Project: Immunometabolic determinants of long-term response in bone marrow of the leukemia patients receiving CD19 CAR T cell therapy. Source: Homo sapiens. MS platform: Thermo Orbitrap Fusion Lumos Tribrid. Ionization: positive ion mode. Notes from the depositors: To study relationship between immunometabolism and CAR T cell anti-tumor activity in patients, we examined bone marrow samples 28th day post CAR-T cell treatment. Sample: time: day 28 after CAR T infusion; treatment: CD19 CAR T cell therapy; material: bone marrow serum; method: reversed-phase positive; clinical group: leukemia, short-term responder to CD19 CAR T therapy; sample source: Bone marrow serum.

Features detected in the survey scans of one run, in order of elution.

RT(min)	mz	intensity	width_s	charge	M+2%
11.73	706.4958	1.5e6	10	-	-
11.73	537.1917	1.3e6	3	-	-
11.73	833.5762	9.0e5	5	-	-
11.73	753.5258	8.7e5	7	-	-
11.73	785.5475	1.7e6	4	-	-
11.73	718.5069	1.4e6	9	-	-
11.73	765.1365	1.1e6	7	-	-
11.73	785.7495	1.1e6	16	-	-
11.73	774.1422	1.1e6	5	-	-
11.73	779.5430	1.0e6	11	-	-
11.73	748.1267	9.9e5	4	-	-
11.73	689.4870	9.8e5	7	-	-
11.73	767.5354	8.8e5	12	-	-
11.73	815.3696	8.5e5	3	-	-
11.74	122.0964	6.4e6	3	-	-
11.74	640.5508	1.7e6	15	-	-
11.74	727.3125	1.2e6	8	-	-
11.74	776.9449	1.2e6	12	-	-
11.74	738.5169	1.0e6	16	-	-
11.74	756.5297	9.5e5	8	-	-
11.74	526.4830	8.6e5	10	-	-
11.75	776.7441	1.0e6	11	-	-
11.75	547.4351	1.0e6	5	-	-
11.75	815.1684	1.0e6	8	-	-
11.76	577.4825	4.3e6	11	-	-
11.76	747.5266	1.4e6	17	-	-
11.76	740.5188	8.1e5	9	-	-
11.77	178.2880	2.4e6	2	-	-
11.77	706.6633	1.1e6	4	-	-
11.77	776.5458	8.6e5	17	-	-
11.77	809.5700	8.5e5	8	-	-
11.77	727.5115	8.3e5	10	-	-
11.78	347.2257	8.4e5	31	-	-
11.79	612.5197	2.9e6	12	1	-
11.79	279.2318	2.5e6	7	-	-
11.79	814.7685	1.2e6	9	-	-
11.79	652.4118	1.2e6	11	1	-
11.79	777.1452	1.1e6	9	-	-
11.79	682.1463	9.6e5	8	-	-
11.79	651.4124	9.3e5	12	-	-
11.79	297.2427	8.8e5	6	-	-
11.79	784.5837	8.6e5	9	-	-
11.79	755.0271	8.4e5	9	-	-
11.80	739.1217	9.2e5	6	-	-
11.80	435.3468	9.1e5	10	-	-
11.80	405.3730	9.0e5	15	-	-
11.80	797.3583	8.6e5	10	-	-
11.81	738.9215	1.2e6	3	-	-
11.81	768.1406	9.8e5	7	-	-
11.81	128.1070	9.2e5	64	-	-
11.83	718.3076	8.2e5	5	-	-
11.86	835.5827	1.2e6	7	-	-
11.86	759.3346	1.0e6	14	-	-
11.86	748.0231	8.4e5	6	-	-
11.87	806.1636	9.6e5	14	-	-
11.87	738.7211	9.3e5	15	-	-
11.88	146.9803	6.0e6	79	-	-
11.88	730.1159	8.6e5	13	-	-
11.89	756.1300	8.4e5	5	-	-
11.90	163.1481	8.1e5	4	-	-
11.90	444.2593	9.0e5	36	-	-
11.91	519.4019	2.4e6	4	1	-
11.91	1194.8157	1.6e6	4	1	50
11.91	730.3162	9.8e5	6	-	-
11.92	388.2695	1.5e6	65	-	-
11.92	423.2519	1.1e6	4	-	-
11.92	542.4777	8.5e5	5	-	-
11.92	405.2676	8.4e5	26	-	-
11.92	377.2361	8.4e5	16	-	-
11.92	788.5520	8.3e5	14	-	-
11.92	596.5250	8.2e5	11	-	-
11.93	473.3180	3.6e6	2	-	-
11.93	591.4596	2.3e6	3	1	-
11.93	518.3752	1.8e6	2	-	-
11.93	348.2380	1.1e6	23	-	-
11.93	518.3323	9.2e5	37	-	-
11.93	520.3115	8.5e5	26	-	-
11.93	320.2069	8.3e5	26	-	-
11.94	364.2330	1.3e6	30	-	-
11.95	934.6399	2.0e6	3	1	-
11.95	217.1047	1.1e6	59	-	-
11.96	386.2538	1.1e6	34	-	-
11.96	779.7482	8.6e5	5	-	-
11.96	733.0143	8.2e5	5	-	-
11.96	671.4435	8.1e5	4	-	-
11.98	625.3815	1.1e6	4	1	-
11.99	670.4397	1.5e6	5	-	-
11.99	536.1654	1.3e6	5	1	45
11.99	748.5208	9.8e5	9	-	-
12.00	459.3024	3.6e6	3	1	12
12.01	504.3600	5.5e6	3	1	-
12.01	125.0903	2.2e6	2	-	-
12.01	476.3261	1.2e6	4	-	-
12.02	750.5365	1.2e6	15	-	-
12.03	776.5500	8.2e5	6	-	-
12.04	489.3129	2.0e6	3	-	-
12.04	534.3703	1.6e6	3	-	-
12.05	512.2855	8.3e5	40	-	-
12.06	178.2906	1.1e6	3	-	-
12.07	537.1916	1.0e6	8	1	-
